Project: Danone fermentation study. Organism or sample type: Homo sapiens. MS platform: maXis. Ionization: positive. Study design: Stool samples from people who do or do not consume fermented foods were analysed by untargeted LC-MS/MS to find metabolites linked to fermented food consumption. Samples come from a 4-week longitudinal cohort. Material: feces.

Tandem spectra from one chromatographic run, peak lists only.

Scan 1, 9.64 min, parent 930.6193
Large (> 25 %): 930.6216
Small (≤ 25 %): 928.6477 792.5977 907.6216 908.1193 793.6029 928.1417 908.6216 87.0443 794.6058

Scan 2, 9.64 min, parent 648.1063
Large (> 25 %): 648.1089
Small (≤ 25 %): 337.1033 645.4710 644.5015 645.5125 361.2330 646.4283 629.4341 628.7560 233.0819

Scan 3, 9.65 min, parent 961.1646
Large (> 25 %): 961.1688
Small (≤ 25 %): 959.6545 931.6396 932.1381 958.6835 931.1276 958.3364 958.1967 958.0027 792.6016

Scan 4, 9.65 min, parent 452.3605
Large (> 25 %): 452.3611
Small (≤ 25 %): 226.9554 186.0632 216.9196 385.0449 140.1026 357.7410 133.0859 181.9178 129.9841

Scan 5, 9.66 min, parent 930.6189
Large (> 25 %): 930.6215
Small (≤ 25 %): 928.6404 928.1437 907.6129 792.5930 908.1199 908.6250 793.5967 87.0441 927.5972

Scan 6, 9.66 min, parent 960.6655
Large (> 25 %): 960.6658
Small (≤ 25 %): 932.1503 958.6910 792.6008 931.6332 958.1722 197.1151 226.9445 958.3198 958.6216

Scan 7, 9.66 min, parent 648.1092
Large (> 25 %): 648.1096
Small (≤ 25 %): 337.1049 645.4941 186.1229 361.2368 646.4296 164.9222 629.0900 447.2977 563.3657

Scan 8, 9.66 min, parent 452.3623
Large (> 25 %): 452.3604
Small (≤ 25 %): 216.9172 187.0356 184.8839 191.0674 450.2237 218.9232 450.7469 80.9486 317.1860

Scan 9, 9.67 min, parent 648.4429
Large (> 25 %): 648.4429
Small (≤ 25 %): 337.1036 629.1041 646.4620 646.4169 645.5001 628.7563 447.2829 117.0903 361.2360

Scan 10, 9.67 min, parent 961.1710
Large (> 25 %): 961.1704
Small (≤ 25 %): 959.6558 931.1276 958.1874 930.6231 226.9518 958.7008 931.6336 957.6662 932.1373

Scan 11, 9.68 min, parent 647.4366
Large (> 25 %): 647.4349
Small (≤ 25 %): 337.1027 361.2355 186.1242 645.5176 255.1558 621.4140 247.8314 87.0451 628.4086

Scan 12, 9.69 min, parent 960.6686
Large (> 25 %): 960.6675
Small (≤ 25 %): 930.6226 958.6878 931.1128 958.1866 931.6316 957.6821 932.1471 389.2560 957.9945

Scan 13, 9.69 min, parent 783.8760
Large (> 25 %): 783.8757
Small (≤ 25 %): 782.2234 467.3087 780.5169 781.5322 226.9506 781.8718 781.6072 764.5562 596.3917

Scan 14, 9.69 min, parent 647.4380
Large (> 25 %): 647.4368 337.1055
Small (≤ 25 %): 608.4183 247.8277 338.1125 81.0294 447.2890 621.4403 619.3966 101.0707

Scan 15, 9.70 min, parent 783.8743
Large (> 25 %): 783.8730
Small (≤ 25 %): 781.8935 782.2182 781.2119 764.1835 780.5699 117.0868 781.5103 781.5644 226.9462

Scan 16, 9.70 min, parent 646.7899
Large (> 25 %): 337.1072 608.4249 175.1327 447.2923 117.0908 644.4949 331.2256 81.0318 563.3711 186.1271

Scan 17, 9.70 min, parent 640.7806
Large (> 25 %): 638.0928 638.4244 638.7638 637.1864 637.4296 637.6892
Small (≤ 25 %): 505.3347 637.9448 267.1781 467.3092

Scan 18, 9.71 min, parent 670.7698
Large (> 25 %): 648.4441 648.1102 385.2347 648.7793
Small (≤ 25 %): 649.1082 667.4901 226.9529 647.4406 668.5281 158.9655

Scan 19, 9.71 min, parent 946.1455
Large (> 25 %): 946.1464
Small (≤ 25 %): 943.6809 226.9528 923.1356 115.0745 117.0926 157.1229 942.6666 331.2322 923.6328

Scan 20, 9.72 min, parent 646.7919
Large (> 25 %): 337.1043 247.8314 117.0892 215.1447 467.3087 447.2919 608.4243 226.9477 325.2220 438.2851

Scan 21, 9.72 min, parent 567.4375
Large (> 25 %): 567.4394 283.1637
Small (≤ 25 %): 158.9641 226.9500 362.9281 284.1698 430.9143 90.9784 294.9400 310.3150

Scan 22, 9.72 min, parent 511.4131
Large (> 25 %): 511.4123
Small (≤ 25 %): 227.1400 228.1349 142.9330 144.0793 509.4629 282.2826 508.5771 509.4259 311.8762

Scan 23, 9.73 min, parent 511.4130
Large (> 25 %): 511.4119
Small (≤ 25 %): 227.1399 228.1463 508.5755 144.0834 252.8806 142.9423 282.2715

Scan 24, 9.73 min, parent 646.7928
Large (> 25 %): 337.1024 101.0710 563.3765 621.4177 267.1781 447.2962 505.3323 117.0902 215.1422 646.7966

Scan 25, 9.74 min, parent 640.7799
Large (> 25 %): 638.4274 638.0947 638.7582 247.8290 637.1944
Small (≤ 25 %): 639.1044 637.4321 467.3108 637.6857 215.1426

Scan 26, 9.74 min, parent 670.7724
Large (> 25 %): 648.1096 648.4415 648.7780
Small (≤ 25 %): 649.1122 385.2358 647.7657 649.4433 226.9490 667.4387 389.2319

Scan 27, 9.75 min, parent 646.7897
Large (> 25 %): 337.1055 563.3716 186.1235 305.8688 447.2993 643.4872 505.3369 621.4192 467.3122 244.1674

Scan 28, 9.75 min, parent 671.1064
Large (> 25 %): 648.4419 648.1061 648.7811 649.1080
Small (≤ 25 %): 669.5150 669.4267 385.2338 649.4424 647.7721 602.5104

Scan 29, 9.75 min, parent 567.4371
Large (> 25 %): 226.9497 567.4431 158.9650 283.1677 362.9258
Small (≤ 25 %): 90.9775 430.9046 365.1366 565.5736 294.9388

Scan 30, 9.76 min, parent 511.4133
Large (> 25 %): 511.4117
Small (≤ 25 %): 227.1401 226.9476 228.1422 508.5753 142.9406 307.2585 509.4536 101.0705 509.2802

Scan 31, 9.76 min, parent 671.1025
Large (> 25 %): 648.1080 648.4415 648.7772
Small (≤ 25 %): 649.1110 669.5010 669.4271 647.4424 649.4436 385.2354 667.7839

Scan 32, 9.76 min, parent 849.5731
Large (> 25 %): 849.5765
Small (≤ 25 %): 847.6142 826.5737 365.1352 847.6852 511.4080 847.0976 846.9118 807.0422 845.6104

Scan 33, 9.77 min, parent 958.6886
Large (> 25 %): 958.6917 226.9525 853.5831 795.5443 621.4099 563.3776
Small (≤ 25 %): 956.7123 737.4984 447.3102 937.6421

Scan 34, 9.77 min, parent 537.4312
Large (> 25 %): 537.4354
Small (≤ 25 %): 142.9353 283.2641 534.3869 298.9765 336.9329 535.4868 227.1450 265.9723 534.9958

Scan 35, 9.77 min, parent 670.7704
Large (> 25 %): 648.4437 648.1096 648.7778 649.1089
Small (≤ 25 %): 649.4492 385.2339 667.4551 602.5131 226.9523 668.1238

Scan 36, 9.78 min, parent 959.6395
Large (> 25 %): 959.6478
Small (≤ 25 %): 957.6531 563.3701 936.6319 679.4581 957.1746 795.5497 226.9494 911.6289 737.5032

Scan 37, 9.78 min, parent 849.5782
Large (> 25 %): 849.5751
Small (≤ 25 %): 226.9479 826.5677 845.5714 847.1076 847.5928 847.6539 337.1035 505.3547 827.5696

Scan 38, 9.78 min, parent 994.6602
Large (> 25 %): 961.1654 960.6680 961.6703 962.1711
Small (≤ 25 %): 959.6481 960.1490 226.9512 994.6529 337.1007 648.4550

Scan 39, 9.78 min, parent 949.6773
Large (> 25 %): 946.1476 945.6419 946.6444 947.1545 273.1887 117.0913 99.0819
Small (≤ 25 %): 302.2108 175.1357 215.1458

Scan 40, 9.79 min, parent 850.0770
Large (> 25 %): 850.0786
Small (≤ 25 %): 847.6133 226.9519 846.0799 847.1046 847.6681 827.5710 365.1334 678.5235 762.5150

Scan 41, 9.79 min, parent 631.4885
Large (> 25 %): 319.1898 631.4930 226.9507
Small (≤ 25 %): 628.7579 158.9626 629.4335 320.1900 629.1005 628.4156 628.4734

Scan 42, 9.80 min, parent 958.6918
Large (> 25 %): 958.6804 936.6365 957.1678 795.5391 937.1376 679.4588 737.4919 389.2506 937.6318
Small (≤ 25 %): 621.4270

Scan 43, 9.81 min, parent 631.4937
Large (> 25 %): 319.1874 631.4905 226.9527
Small (≤ 25 %): 320.1911 158.9651 628.7502 629.0999 628.0772 629.4740 90.9770

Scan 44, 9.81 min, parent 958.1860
Large (> 25 %): 958.1923 937.6390 936.6426 679.4607 563.3817 937.1457 737.4941
Small (≤ 25 %): 955.6989 853.5897 226.9572

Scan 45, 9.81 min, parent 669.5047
Large (> 25 %): 648.4427 648.1102 669.5074 385.2357 648.7792 667.4497 226.9525 667.7903
Small (≤ 25 %): 666.7790 386.2397

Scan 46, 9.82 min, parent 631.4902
Large (> 25 %): 319.1858 631.4911 226.9530
Small (≤ 25 %): 629.4695 158.9639 108.0890 629.0975 430.9081 320.1853 195.7991

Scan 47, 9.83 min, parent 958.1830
Large (> 25 %): 958.1943 937.1467 937.6403 936.6392 621.4197 87.0438 795.5490 938.1337 371.2405
Small (≤ 25 %): 679.4627

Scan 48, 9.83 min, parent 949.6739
Large (> 25 %): 87.0450 273.1845 175.1307 244.1654 302.2074 117.0922 157.1214 233.1756 331.2316 563.3818

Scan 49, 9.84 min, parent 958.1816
Large (> 25 %): 958.1813 937.1381 936.6423 563.3796 853.5839 938.1488 737.5021 908.1218 389.2523 937.6465

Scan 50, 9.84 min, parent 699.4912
Large (> 25 %): 699.4930
Small (≤ 25 %): 697.5447 417.2373 419.2566 226.9515 385.2378 696.5228 420.2562 158.9645 648.1147

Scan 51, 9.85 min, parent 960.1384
Large (> 25 %): 960.1448
Small (≤ 25 %): 958.1806 957.6631 936.6365 957.1641 937.1384 937.6388 679.4594 117.0912 505.3303

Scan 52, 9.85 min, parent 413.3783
Large (> 25 %): 413.3736
Small (≤ 25 %): 125.0991 147.1158 97.0637 95.0859 121.1004 109.0608 191.1365 411.2973 83.0471

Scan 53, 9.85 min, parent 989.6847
Large (> 25 %): 989.6823 961.1782
Small (≤ 25 %): 960.6668 960.1346 961.6707 987.7000 158.9645 226.9486 667.8063 985.6702

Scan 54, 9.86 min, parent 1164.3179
Large (> 25 %): 1164.3119
Small (≤ 25 %): 1162.7872 329.1975 797.5753 1161.3723 1111.7441 226.9485 320.8649 119.0879 860.5866

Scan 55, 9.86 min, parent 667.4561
Large (> 25 %): 667.4568
Small (≤ 25 %): 648.4427 648.1136 226.9491 362.9197 430.9120 665.4758 665.5486 648.7728 158.9656

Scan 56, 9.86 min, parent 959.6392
Large (> 25 %): 959.6383
Small (≤ 25 %): 957.6672 937.1366 936.6395 937.6473 957.9999 938.1375 957.1604 957.1448 956.9808

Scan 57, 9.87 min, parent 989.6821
Large (> 25 %): 989.6829
Small (≤ 25 %): 960.6652 961.1564 226.9507 961.6617 960.1419 985.6630 959.6464 987.2018 959.5305

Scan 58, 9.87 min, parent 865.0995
Large (> 25 %): 865.1045 860.9244 841.9169
Small (≤ 25 %): 226.9499 861.5988 861.2663 841.5914 862.6358 842.2601 842.5740

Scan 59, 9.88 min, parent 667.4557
Large (> 25 %): 667.4564
Small (≤ 25 %): 648.1075 648.4431 226.9514 362.9228 648.7759 158.9633 647.7606 511.4064 665.8049

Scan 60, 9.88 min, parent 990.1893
Large (> 25 %): 990.1863 988.6806
Small (≤ 25 %): 960.6525 961.1624 960.1338 959.6503 987.2100 986.6854 987.7400 987.6946

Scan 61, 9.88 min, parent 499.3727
Large (> 25 %): 226.9523 499.3719 90.9773 158.9650
Small (≤ 25 %): 133.0247 362.9301 457.2848 496.5843 497.0127 365.1337

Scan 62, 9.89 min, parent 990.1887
Large (> 25 %): 990.1883 988.6786
Small (≤ 25 %): 960.6626 961.6670 987.2050 961.1607 959.6481 960.1481 987.7233 226.9527

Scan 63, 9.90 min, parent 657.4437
Large (> 25 %): 657.4365 373.2336
Small (≤ 25 %): 655.5306 655.3538 342.2174 409.2752 655.4907 351.2280 642.1021 420.8853

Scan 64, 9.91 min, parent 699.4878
Large (> 25 %): 699.4902 697.5595 226.9523
Small (≤ 25 %): 362.9335 561.4933 430.9138 417.2462 696.4825 311.2917 696.5540

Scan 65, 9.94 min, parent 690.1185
Large (> 25 %): 667.4538 667.7946 668.1295 668.4623 403.2432 687.5192
Small (≤ 25 %): 226.9487 666.7863 688.5146 404.2499

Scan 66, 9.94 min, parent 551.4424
Large (> 25 %): 551.4445 295.2058 298.3447
Small (≤ 25 %): 549.3372 296.2043 177.1143 218.9236 265.9703 296.3284 463.8967

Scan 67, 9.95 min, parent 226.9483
Large (> 25 %): 90.9763 158.9632
Small (≤ 25 %): 226.9466 108.9861 91.9779 117.9819 198.0769 125.0975 113.0394 159.0145

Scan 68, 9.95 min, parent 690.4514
Large (> 25 %): 667.4572 667.7931 668.1249 668.4615
Small (≤ 25 %): 687.5209 403.2491 667.1067 686.7930 668.7951 688.5262

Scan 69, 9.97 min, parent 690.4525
Large (> 25 %): 667.7898 667.4529 668.1238 668.4583
Small (≤ 25 %): 403.2462 687.5135 687.1281 666.7842 667.1201 688.5167

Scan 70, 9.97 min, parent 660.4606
Large (> 25 %): 657.4423 658.1076 657.7776 438.2907 267.1768 496.3256 657.5115 247.8281 409.2675 117.0934

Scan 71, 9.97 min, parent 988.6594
Large (> 25 %): 988.6661
Small (≤ 25 %): 966.1587 986.1827 986.6945 966.6595 226.9504 563.3766 965.6640 87.0450 959.6315

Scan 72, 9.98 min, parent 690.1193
Large (> 25 %): 667.7890 667.4532 668.1246 668.4571
Small (≤ 25 %): 666.7772 687.5062 668.8000 403.2451 686.8065 687.4512

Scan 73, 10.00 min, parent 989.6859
Large (> 25 %): 989.6849
Small (≤ 25 %): 987.2014 987.7137 966.1544 986.6851 966.6617 986.1857 965.6594 226.9510 737.5048

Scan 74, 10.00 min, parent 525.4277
Large (> 25 %): 525.4243 522.5919 227.1383
Small (≤ 25 %): 523.5996 522.5509 227.1109 252.8959 252.8705 522.3748 523.2612

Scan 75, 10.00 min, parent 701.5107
Large (> 25 %): 701.5113 226.9510 698.4471 698.9542 698.5668 699.4664
Small (≤ 25 %): 419.2509 362.9272 158.9664 430.9096

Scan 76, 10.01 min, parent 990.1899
Large (> 25 %): 990.1891
Small (≤ 25 %): 988.6630 987.7122 987.2087 986.6948 988.2106 986.1780 966.1598 965.6624 988.5658

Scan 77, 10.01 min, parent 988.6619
Large (> 25 %): 988.6613
Small (≤ 25 %): 966.1578 965.6558 986.1914 986.6940 795.5397 226.9515 966.6649 911.6292 447.2915

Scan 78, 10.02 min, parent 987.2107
Large (> 25 %): 987.2151 965.6592 966.1671 966.6483 447.2922 226.9499 967.1674 679.4569 563.3759 87.0431

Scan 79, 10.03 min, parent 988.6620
Large (> 25 %): 988.6634
Small (≤ 25 %): 986.6822 965.6696 986.1907 966.1564 226.9497 966.6444 447.2961 679.4678 854.5915

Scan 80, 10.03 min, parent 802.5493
Large (> 25 %): 802.5450 226.9524 783.8810 783.5447 362.9219
Small (≤ 25 %): 784.2148 784.5458 800.5557 799.6364 158.9640

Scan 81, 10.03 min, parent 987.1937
Large (> 25 %): 966.1695 966.6607 796.5421 965.6594 87.0448 737.4985 679.4802 563.3830 226.9475 967.1531

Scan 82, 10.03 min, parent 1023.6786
Large (> 25 %): 989.6895 990.1943 990.6903 989.1658 988.6658 991.1941
Small (≤ 25 %): 226.9516 991.6797 1019.2226 989.5814

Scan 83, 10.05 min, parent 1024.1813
Large (> 25 %): 989.6854 990.1907 990.6958 226.9511
Small (≤ 25 %): 991.1869 988.6603 989.1639 991.7034 365.1386 1019.7070

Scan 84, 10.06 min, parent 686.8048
Large (> 25 %): 667.7915 667.4567 668.1237 686.8015 668.4612
Small (≤ 25 %): 666.7719 667.1060 683.5215 684.5366 389.2372

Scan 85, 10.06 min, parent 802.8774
Large (> 25 %): 802.8804 783.8798 226.9520 783.5431 784.2048
Small (≤ 25 %): 784.5521 800.5570 430.9160 800.8831 799.6379

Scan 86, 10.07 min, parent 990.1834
Large (> 25 %): 990.1891
Small (≤ 25 %): 988.6656 987.1978 987.7137 988.2250 966.1769 965.6439 966.6653 737.5059 986.1879

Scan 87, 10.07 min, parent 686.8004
Large (> 25 %): 667.4557 667.7920 668.1259 686.8019 668.4584
Small (≤ 25 %): 683.5461 666.7682 226.9521 684.5338 403.2485

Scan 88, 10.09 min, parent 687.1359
Large (> 25 %): 667.7919 667.4562 687.1357 668.1247 685.4359 668.4631
Small (≤ 25 %): 685.5043 668.7900 684.4149 684.5336

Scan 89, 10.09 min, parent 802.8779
Large (> 25 %): 802.8813 226.9502 783.8744
Small (≤ 25 %): 784.2038 784.5437 800.8914 158.9638 783.5374 800.6136 362.9256

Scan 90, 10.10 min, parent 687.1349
Large (> 25 %): 687.1390 667.7881 667.4538 685.4329 668.1207
Small (≤ 25 %): 668.4528 685.5343 401.2325 684.4564 667.1018

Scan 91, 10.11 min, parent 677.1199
Large (> 25 %): 365.1337 677.1199 337.1031
Small (≤ 25 %): 366.1356 675.5182 675.4677 674.5391 226.9523 673.5013 87.0445

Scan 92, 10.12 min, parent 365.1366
Large (> 25 %): 365.1357
Small (≤ 25 %): 226.9511 158.9627 90.9762 363.2463 228.9549 227.9455 244.1018 91.9800 155.9656

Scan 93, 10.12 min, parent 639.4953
Large (> 25 %): 639.4944 637.1854 226.9508
Small (≤ 25 %): 325.1994 327.1949 636.9421 637.4183 357.2422 300.1654 365.1355

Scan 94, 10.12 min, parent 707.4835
Large (> 25 %): 365.1333 639.4946 640.5002 686.7986 705.4540 687.1472 687.8037 705.5605 686.1374 687.4678

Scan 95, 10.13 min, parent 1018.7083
Large (> 25 %): 1018.7076
Small (≤ 25 %): 990.1842 226.9494 990.7001 989.6824 1016.7275 911.6326 1015.7174 498.9039 988.6664

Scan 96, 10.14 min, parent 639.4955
Large (> 25 %): 639.4964 637.4402 637.1820 226.9507 299.1685 637.5162 637.6902 337.1003
Small (≤ 25 %): 325.1925 365.1361

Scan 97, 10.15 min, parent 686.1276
Large (> 25 %): 686.1288 667.4584
Small (≤ 25 %): 667.7945 668.1242 683.5162 226.9518 175.1304 403.2413 445.2813 684.5976

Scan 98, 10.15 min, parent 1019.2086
Large (> 25 %): 1019.2072 1017.6903
Small (≤ 25 %): 990.1917 989.6931 990.6946 1016.7352 1015.7144 995.1845 1017.2847 1016.2253

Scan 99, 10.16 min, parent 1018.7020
Large (> 25 %): 1018.7044
Small (≤ 25 %): 1016.7001 306.1804 226.9497 1016.7590 989.6880 1015.7731 995.1917 995.6778 990.1846

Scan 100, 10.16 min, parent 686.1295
Large (> 25 %): 686.1279
Small (≤ 25 %): 667.7965 471.3833 667.4457 683.4761 683.5240 496.3213 226.9514 668.4592 683.8703

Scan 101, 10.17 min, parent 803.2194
Large (> 25 %): 803.2202
Small (≤ 25 %): 226.9522 801.5742 799.6096 800.8901 800.6214 430.9165 783.5337 800.5356 801.2330

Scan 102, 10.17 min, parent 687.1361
Large (> 25 %): 687.1357
Small (≤ 25 %): 685.4375 667.7913 667.4547 685.1495 683.5221 668.1290 670.8002 306.2083 267.1750

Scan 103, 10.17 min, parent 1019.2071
Large (> 25 %): 1019.2090 1017.6859
Small (≤ 25 %): 1016.2256 1015.7144 1016.7183 990.1821 1017.2202 430.9140 1017.5798 994.6735

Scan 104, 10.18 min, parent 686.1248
Large (> 25 %): 686.1288
Small (≤ 25 %): 667.7945 668.1265 683.5297 667.4575 684.4537 215.1443 286.8578 325.2310 403.2437

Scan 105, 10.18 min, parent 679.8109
Large (> 25 %): 365.1349 677.1235 676.7844 337.1024 677.4509 677.4144 366.1378
Small (≤ 25 %): 677.7864 389.2530 117.0921

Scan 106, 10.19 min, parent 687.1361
Large (> 25 %): 687.1368
Small (≤ 25 %): 685.4383 685.5412 685.1440 667.7839 226.9503 679.4686 186.1240 684.8111 496.3248

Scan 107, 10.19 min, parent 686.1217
Large (> 25 %): 686.1277
Small (≤ 25 %): 505.3283 683.5158 667.7922 667.4539 87.0439 684.4753 447.3006 679.4310 247.8247

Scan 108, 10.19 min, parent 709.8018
Large (> 25 %): 686.8030 687.1401 687.4719 365.1331 687.8019
Small (≤ 25 %): 686.4557 686.1187 688.1451 366.1393 707.4122

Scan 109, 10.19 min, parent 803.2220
Large (> 25 %): 803.2195
Small (≤ 25 %): 226.9498 801.5732 799.6379 801.2332 430.9131 800.5696 801.6430 783.8782 800.6344

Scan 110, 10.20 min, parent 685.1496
Large (> 25 %): 683.5236 679.4662 447.2943 621.4136 685.1572 683.4357 403.2553 682.5471 87.0437 563.3679

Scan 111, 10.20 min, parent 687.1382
Large (> 25 %): 687.1378
Small (≤ 25 %): 685.4379 685.1549 667.7961 679.4650 389.2527 117.0910 244.1630 684.4759 685.3660

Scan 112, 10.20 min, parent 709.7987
Large (> 25 %): 687.1351 686.8046 687.4716 365.1366 687.8046 686.4600
Small (≤ 25 %): 688.1414 686.1212 366.1396 707.5276

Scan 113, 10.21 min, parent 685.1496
Large (> 25 %): 683.5339 679.4596 685.1528 505.3367 681.4402 545.3615 496.3317 447.2951 389.2527 375.2466

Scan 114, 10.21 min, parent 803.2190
Large (> 25 %): 803.2197
Small (≤ 25 %): 226.9522 801.5765 783.5345 800.5729 800.6227 387.2428 799.5250 784.2186 801.2307

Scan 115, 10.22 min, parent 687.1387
Large (> 25 %): 687.1389
Small (≤ 25 %): 685.4388 685.1553 679.4657 247.8324 684.4641 325.2211 684.8077 389.2479 621.4205

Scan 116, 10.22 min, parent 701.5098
Large (> 25 %): 701.5106 419.2571
Small (≤ 25 %): 698.9589 226.9520 698.4544 699.4550 698.5611 430.9164 699.5461 420.2575

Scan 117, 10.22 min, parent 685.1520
Large (> 25 %): 447.2947 679.4708 505.3446 389.2549 685.1499 561.3653 325.2191 331.2089 621.4071 563.3704

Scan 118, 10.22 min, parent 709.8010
Large (> 25 %): 687.1383 686.8077 687.4766 365.1357 687.8015
Small (≤ 25 %): 688.1437 686.1257 686.4513 706.4786 706.1481
